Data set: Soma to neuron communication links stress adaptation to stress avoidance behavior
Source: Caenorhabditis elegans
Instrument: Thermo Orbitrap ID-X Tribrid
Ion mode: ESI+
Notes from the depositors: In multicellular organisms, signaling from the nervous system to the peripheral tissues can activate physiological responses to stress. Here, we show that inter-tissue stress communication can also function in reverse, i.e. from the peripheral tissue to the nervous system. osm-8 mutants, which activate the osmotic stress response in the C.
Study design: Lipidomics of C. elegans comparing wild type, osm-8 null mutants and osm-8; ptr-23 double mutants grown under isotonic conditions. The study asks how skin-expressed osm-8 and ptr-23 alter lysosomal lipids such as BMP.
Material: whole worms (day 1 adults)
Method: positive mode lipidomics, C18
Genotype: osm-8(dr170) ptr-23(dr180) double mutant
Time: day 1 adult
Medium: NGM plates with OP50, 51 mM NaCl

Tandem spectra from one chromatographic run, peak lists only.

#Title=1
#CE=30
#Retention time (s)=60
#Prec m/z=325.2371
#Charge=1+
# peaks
52.069; 89
69.070; 95
121.102; 100
123.080; 91
153.127; 88
317.856; 80

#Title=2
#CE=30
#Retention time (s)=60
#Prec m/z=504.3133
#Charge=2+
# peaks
113.060; 16
123.117; 50
140.144; 45
202.108; 29
234.177; 14
284.186; 25
312.713; 14
334.727; 100
335.230; 19
341.244; 51
353.757; 17
385.267; 11
485.285; 16
541.346; 12
585.375; 34
586.376; 14
824.531; 69
825.532; 25

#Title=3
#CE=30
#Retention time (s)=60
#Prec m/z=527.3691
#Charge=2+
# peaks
111.511; 6
112.787; 6
113.107; 18
131.866; 6
144.102; 24
153.853; 6
172.986; 6
184.170; 9
302.197; 8
329.373; 6
457.172; 6
477.331; 6
527.368; 100
777.069; 5

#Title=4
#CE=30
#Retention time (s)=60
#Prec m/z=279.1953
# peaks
149.023; 100
165.128; 24
279.196; 55

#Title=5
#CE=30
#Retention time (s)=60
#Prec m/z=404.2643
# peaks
71.909; 38
85.947; 43
88.112; 92
105.070; 100
113.060; 67
121.065; 75

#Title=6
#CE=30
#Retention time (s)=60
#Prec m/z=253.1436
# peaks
59.049; 50
69.070; 56
83.049; 100
107.085; 47
109.101; 82
121.102; 88
123.117; 70
125.097; 97
127.075; 74
135.117; 54
137.096; 52
139.112; 47
151.112; 68
167.107; 69
197.970; 46
207.137; 47
210.938; 46
235.171; 85

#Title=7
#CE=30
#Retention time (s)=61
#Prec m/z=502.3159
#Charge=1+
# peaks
72.081; 2
88.112; 100
89.107; 3

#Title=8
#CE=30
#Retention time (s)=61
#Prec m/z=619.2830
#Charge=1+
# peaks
164.040; 9
184.074; 2
205.079; 100

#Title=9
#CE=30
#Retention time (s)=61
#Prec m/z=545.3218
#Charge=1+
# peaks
65.241; 3
67.725; 3
89.786; 3
102.803; 3
119.085; 3
131.118; 100
295.627; 3
517.471; 4

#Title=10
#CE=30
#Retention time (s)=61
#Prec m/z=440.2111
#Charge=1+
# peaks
62.981; 3
68.940; 3
88.112; 5
440.211; 100

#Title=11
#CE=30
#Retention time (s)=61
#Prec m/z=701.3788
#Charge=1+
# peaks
86.096; 3
102.092; 4
178.178; 3
184.073; 24
234.008; 3
287.175; 100
288.178; 5
487.986; 4
522.975; 3
662.610; 3

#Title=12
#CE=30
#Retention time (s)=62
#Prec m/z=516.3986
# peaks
102.091; 2
102.127; 100
103.131; 2
119.085; 2
516.398; 3

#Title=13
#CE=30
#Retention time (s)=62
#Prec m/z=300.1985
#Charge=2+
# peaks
85.065; 15
113.097; 8
123.079; 8
123.116; 48
143.094; 67
159.066; 21
184.133; 12
193.138; 68
202.108; 31
216.123; 55
234.176; 10
245.150; 8
250.154; 100
250.657; 18
300.199; 54
302.197; 19
345.237; 10
459.271; 28

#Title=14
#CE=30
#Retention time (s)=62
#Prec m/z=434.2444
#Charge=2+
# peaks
102.091; 3
119.085; 100
120.089; 60
121.092; 15
123.117; 6
129.055; 4
135.080; 31
136.084; 23
137.086; 9
147.066; 4
202.108; 6
282.142; 3
283.144; 3
284.185; 3
334.727; 12
335.231; 3
376.259; 26
417.218; 6

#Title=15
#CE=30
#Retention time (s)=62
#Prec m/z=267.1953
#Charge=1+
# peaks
55.025; 39
76.953; 36
76.959; 35
100.897; 40
109.101; 56
121.101; 39
125.096; 46
137.096; 52
148.184; 41
207.136; 48
207.175; 41
249.184; 100

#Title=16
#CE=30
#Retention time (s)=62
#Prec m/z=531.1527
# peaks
116.106; 39
116.143; 37
117.102; 39
118.122; 53
119.086; 92
184.169; 47
209.011; 95
235.027; 46
251.022; 30
263.006; 93
277.037; 43
289.039; 34
307.048; 75
337.059; 30
385.958; 30
397.073; 36
469.115; 82
471.130; 100

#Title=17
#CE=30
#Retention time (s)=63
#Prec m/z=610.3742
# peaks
70.984; 16
99.899; 16
184.073; 33
196.169; 100

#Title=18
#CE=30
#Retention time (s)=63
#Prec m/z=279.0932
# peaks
52.929; 21
89.013; 21
121.101; 19
149.023; 80
279.091; 100

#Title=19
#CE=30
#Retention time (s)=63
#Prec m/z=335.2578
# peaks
113.059; 67
276.717; 59
292.711; 59
335.262; 100

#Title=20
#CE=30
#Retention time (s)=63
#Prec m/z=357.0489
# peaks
73.047; 100
88.112; 80
170.182; 46
209.263; 49
341.017; 69

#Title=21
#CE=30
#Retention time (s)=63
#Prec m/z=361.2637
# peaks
67.197; 16
86.584; 17
121.737; 18
191.674; 20
209.894; 20
357.161; 17
361.269; 100

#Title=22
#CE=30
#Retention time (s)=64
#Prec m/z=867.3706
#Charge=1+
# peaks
171.932; 2
184.073; 20
185.075; 3
346.867; 3
437.193; 17
445.205; 4
453.167; 100
454.175; 6

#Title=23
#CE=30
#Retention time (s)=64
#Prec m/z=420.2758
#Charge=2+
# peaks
115.038; 7
123.117; 43
140.144; 9
202.107; 40
212.165; 19
216.123; 57
258.169; 7
284.186; 9
312.714; 100
313.215; 43
341.244; 15
376.259; 74
377.262; 7
420.274; 37
485.286; 13
541.352; 23
542.355; 10
699.412; 7

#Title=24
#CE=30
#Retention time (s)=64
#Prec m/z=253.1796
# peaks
81.040; 27
95.085; 32
109.101; 30
121.101; 26
137.097; 42
149.132; 31
167.106; 31
189.164; 32
193.160; 46
235.170; 100
253.181; 56

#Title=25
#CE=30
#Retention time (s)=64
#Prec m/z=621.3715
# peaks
79.017; 9
92.894; 9
184.074; 13
184.169; 100
298.202; 21
397.475; 10
467.350; 21
621.372; 30

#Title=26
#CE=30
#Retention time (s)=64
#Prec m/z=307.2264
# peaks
58.005; 48
97.908; 55
109.857; 54
219.138; 65
247.177; 59
289.217; 100
307.231; 64

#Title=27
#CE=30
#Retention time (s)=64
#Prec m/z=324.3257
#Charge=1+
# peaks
95.086; 9
123.080; 6
154.000; 5
209.840; 6
324.326; 100

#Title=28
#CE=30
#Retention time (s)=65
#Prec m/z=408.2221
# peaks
50.307; 87
52.554; 95
56.971; 100
61.031; 98
87.686; 96
115.604; 93
124.210; 95

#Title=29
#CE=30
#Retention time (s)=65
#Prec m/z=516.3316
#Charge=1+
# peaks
60.081; 2
102.127; 100
103.131; 2

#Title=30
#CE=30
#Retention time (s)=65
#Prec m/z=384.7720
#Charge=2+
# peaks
88.112; 15
97.065; 7
102.091; 44
123.080; 9
123.117; 25
184.134; 13
184.170; 7
193.139; 7
202.107; 8
234.177; 22
264.665; 8
284.683; 19
314.710; 13
334.728; 57
335.230; 16
349.277; 8
384.772; 100
585.371; 20

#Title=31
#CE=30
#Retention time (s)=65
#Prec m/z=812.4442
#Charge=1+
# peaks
97.065; 2
184.073; 12
184.170; 3
228.196; 2
285.179; 2
398.173; 2
398.241; 100
398.309; 3
399.245; 6

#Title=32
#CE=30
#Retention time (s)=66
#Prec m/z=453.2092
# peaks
232.245; 19
283.115; 71
298.199; 24
299.204; 100
317.177; 19

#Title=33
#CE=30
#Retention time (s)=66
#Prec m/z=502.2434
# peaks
88.112; 100

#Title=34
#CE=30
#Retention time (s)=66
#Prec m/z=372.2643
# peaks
77.042; 32
88.112; 93
97.102; 34
123.116; 40
135.103; 35
193.932; 37
227.220; 36
372.265; 100

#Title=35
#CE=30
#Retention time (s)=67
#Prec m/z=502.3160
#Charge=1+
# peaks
88.112; 100

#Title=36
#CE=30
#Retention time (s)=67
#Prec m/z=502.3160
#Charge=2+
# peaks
113.060; 6
119.085; 6
123.116; 13
140.144; 17
184.169; 7
202.108; 7
312.715; 11
334.727; 20
335.228; 8
341.244; 12
353.754; 10
375.767; 10
454.304; 15
454.807; 7
485.286; 9
504.348; 100
504.849; 51
585.375; 14

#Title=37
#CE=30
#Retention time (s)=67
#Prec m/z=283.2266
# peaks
66.030; 65
83.049; 69
97.064; 60
109.102; 87
113.059; 56
113.096; 100
115.075; 79
123.080; 63
123.117; 89
135.081; 90
135.117; 90
283.228; 71

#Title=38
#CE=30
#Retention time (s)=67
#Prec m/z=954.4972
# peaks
166.044; 4
184.073; 100
185.078; 4
224.915; 4
551.996; 3

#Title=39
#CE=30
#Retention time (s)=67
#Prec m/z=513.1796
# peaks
98.975; 27
99.091; 31
100.112; 50
102.091; 39
123.117; 24
124.991; 61
185.013; 78
233.048; 34
235.064; 27
259.065; 48
277.076; 42
453.158; 70
471.168; 59
513.180; 100

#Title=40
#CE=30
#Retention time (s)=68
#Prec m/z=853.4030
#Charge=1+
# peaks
102.131; 5
184.073; 34
437.193; 57
438.197; 100
439.200; 94
440.203; 42
533.634; 5

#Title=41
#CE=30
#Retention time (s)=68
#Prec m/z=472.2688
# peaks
58.065; 25
59.060; 100
119.086; 6
121.774; 2

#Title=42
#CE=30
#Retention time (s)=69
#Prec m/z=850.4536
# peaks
119.085; 2
437.193; 100

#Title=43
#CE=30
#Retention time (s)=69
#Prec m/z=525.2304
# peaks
111.092; 17
283.117; 14
355.137; 15
525.228; 100

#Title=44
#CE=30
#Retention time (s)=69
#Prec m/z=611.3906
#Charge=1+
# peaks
284.187; 35
529.311; 37
541.812; 13
580.284; 12
611.389; 100

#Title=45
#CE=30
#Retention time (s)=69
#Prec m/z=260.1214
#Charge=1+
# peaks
114.493; 5
203.064; 40
204.067; 100
218.886; 6

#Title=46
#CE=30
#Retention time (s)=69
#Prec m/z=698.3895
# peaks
119.086; 36
184.073; 100
191.895; 10
227.042; 12
437.194; 13
464.229; 20
482.057; 11
488.114; 11
538.558; 13
558.275; 22
598.297; 65
637.020; 11
698.392; 69

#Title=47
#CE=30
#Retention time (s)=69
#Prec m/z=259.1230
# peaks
119.918; 4
189.048; 7
203.064; 100
203.086; 7
210.936; 4
242.081; 4
259.123; 21

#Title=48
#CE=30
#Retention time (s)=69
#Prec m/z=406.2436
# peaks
57.312; 91
69.097; 96
86.112; 100
137.787; 93
194.483; 83
397.500; 96

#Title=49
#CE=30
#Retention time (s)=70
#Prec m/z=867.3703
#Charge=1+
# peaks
184.073; 16
264.116; 2
334.399; 2
339.033; 2
432.064; 2
437.194; 23
444.694; 3
453.167; 100
454.175; 5

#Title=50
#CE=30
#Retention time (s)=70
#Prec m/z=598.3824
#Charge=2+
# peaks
156.816; 27
184.170; 100
216.123; 59
298.202; 66
302.193; 31
385.270; 37
389.858; 27
1013.586; 40
1102.450; 28

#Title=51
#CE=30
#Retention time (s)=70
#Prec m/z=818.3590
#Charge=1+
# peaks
113.059; 100
119.085; 3
173.096; 14
184.073; 17
234.997; 3
437.198; 4

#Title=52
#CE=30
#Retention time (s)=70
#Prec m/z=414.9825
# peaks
119.085; 100
135.080; 2

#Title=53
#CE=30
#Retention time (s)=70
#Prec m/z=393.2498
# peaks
253.130; 3
376.197; 3
376.259; 100
377.263; 5

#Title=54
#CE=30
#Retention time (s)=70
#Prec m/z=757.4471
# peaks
123.117; 26
184.074; 29
216.123; 58
260.148; 77
277.797; 7
298.202; 35
329.208; 8
424.466; 7
437.194; 14
543.330; 28
757.447; 100

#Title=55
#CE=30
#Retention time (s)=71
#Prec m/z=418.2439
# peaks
119.085; 100
120.089; 81
121.092; 25
122.096; 3
135.081; 2

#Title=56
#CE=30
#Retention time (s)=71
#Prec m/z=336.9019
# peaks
101.060; 76
109.101; 80
123.117; 100
135.116; 81

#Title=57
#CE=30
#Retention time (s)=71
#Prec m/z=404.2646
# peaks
50.282; 89
51.479; 82
68.450; 92
79.152; 96
81.834; 95
87.426; 86
99.044; 100
130.543; 95
171.864; 93
349.558; 94

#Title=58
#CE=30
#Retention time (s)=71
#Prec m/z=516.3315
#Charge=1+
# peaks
102.127; 100

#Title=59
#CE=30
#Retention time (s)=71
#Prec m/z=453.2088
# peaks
130.046; 32
192.799; 35
232.219; 30
283.115; 100
381.189; 74
404.977; 32

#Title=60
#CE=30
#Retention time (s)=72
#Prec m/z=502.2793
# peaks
88.112; 100

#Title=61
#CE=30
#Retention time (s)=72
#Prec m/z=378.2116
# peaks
55.054; 78
57.033; 73
97.064; 75
99.043; 100
191.026; 68
244.183; 64

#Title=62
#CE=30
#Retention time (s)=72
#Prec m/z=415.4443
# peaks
119.085; 100
120.089; 5
135.080; 2

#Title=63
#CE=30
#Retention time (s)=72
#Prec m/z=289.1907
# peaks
56.055; 36
126.080; 32
138.859; 33
219.138; 43
289.189; 100

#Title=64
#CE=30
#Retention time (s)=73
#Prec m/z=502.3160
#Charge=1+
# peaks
88.112; 100

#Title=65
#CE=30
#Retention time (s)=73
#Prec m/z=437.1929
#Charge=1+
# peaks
303.120; 1
437.193; 100

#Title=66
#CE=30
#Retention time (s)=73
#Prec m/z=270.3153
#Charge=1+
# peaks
96.122; 1
270.315; 100

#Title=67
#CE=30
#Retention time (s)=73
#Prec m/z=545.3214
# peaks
119.086; 2
131.118; 100
132.138; 2
145.349; 2

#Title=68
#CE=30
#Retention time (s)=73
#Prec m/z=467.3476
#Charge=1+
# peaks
55.018; 12
81.070; 5
84.081; 14
112.945; 4
120.906; 5
166.159; 45
184.169; 85
225.112; 14
285.179; 21
385.269; 100
386.271; 4
390.855; 4
450.128; 5
467.348; 63

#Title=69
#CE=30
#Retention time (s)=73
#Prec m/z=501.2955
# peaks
87.091; 15
88.112; 100

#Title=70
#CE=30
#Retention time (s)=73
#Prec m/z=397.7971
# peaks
69.033; 2
111.044; 2
119.085; 100
120.089; 10
133.065; 2
199.111; 2

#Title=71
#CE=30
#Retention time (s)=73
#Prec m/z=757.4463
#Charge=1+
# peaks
123.117; 52
143.824; 22
144.072; 20
184.073; 100
216.123; 75
226.136; 21
260.149; 61
261.154; 37
298.202; 39
299.205; 26
437.191; 20

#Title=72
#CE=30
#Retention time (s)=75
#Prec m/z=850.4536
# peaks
184.073; 2
437.193; 100

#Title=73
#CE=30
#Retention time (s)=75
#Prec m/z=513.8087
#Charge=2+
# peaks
119.085; 89
123.117; 56
124.991; 24
184.072; 34
202.107; 34
216.122; 83
259.063; 26
334.729; 37
360.163; 21
406.747; 46
407.251; 20
453.160; 43
471.173; 29
513.807; 100
585.388; 19
730.416; 19
843.444; 39
844.470; 20

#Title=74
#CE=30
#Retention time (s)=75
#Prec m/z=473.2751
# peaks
59.060; 100
60.081; 6
119.085; 9
135.080; 2
